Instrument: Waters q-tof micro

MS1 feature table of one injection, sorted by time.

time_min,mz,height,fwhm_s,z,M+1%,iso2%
5.00,877.648,1.4e3,3,-,-,-
5.01,800.545,4.8e3,3,-,-,-
5.01,806.565,4.2e3,3,-,-,-
5.01,764.556,3.5e3,3,1,43,-
5.01,846.612,3.3e3,4,-,-,-
5.01,637.555,2.6e3,4,-,-,-
5.01,390.280,2.1e3,2,-,-,-
5.01,819.598,1.8e3,2,-,-,-
5.01,630.553,1.5e3,3,-,-,-
5.01,546.522,2.1e3,3,1,42,-
5.01,365.265,1.8e3,3,-,-,-
5.02,850.570,4.4e3,5,-,-,-
5.02,733.617,2.5e3,3,-,-,-
5.02,579.498,2.0e3,3,-,-,-
5.02,812.910,1.6e3,3,-,-,-
5.03,522.525,1.1e4,3,1,39,-
5.03,364.262,9.7e3,3,-,-,-
5.03,512.314,8.7e3,3,1,31,-
5.03,389.305,5.1e3,3,-,-,-
5.03,851.634,3.4e3,5,-,-,-
5.03,1080.062,2.3e3,2,-,-,-
5.04,816.612,7.0e3,1,-,-,-
5.04,876.639,1.7e3,2,-,-,-
5.04,832.662,1.4e3,1,-,-,-
5.04,741.557,8.5e3,2,-,-,-
5.04,578.533,2.5e3,1,-,-,-
5.04,846.596,1.9e3,2,-,-,-
5.04,852.632,1.5e3,2,-,-,-
5.05,783.574,7.4e3,5,-,-,-
5.05,823.600,8.5e3,2,-,-,-
5.05,816.580,4.9e3,5,-,-,-
5.05,714.534,1.5e3,3,-,-,-
5.05,860.614,1.1e4,3,1,57,25
5.05,806.645,1.4e3,2,-,-,-
5.05,842.625,1.3e3,2,-,-,-
5.06,338.344,1.8e3,1,-,-,-
5.06,847.612,1.6e3,2,-,-,-
5.06,785.619,1.4e3,2,-,-,-
5.06,877.588,1.4e3,1,-,-,-
5.06,788.541,2.5e3,8,-,-,-
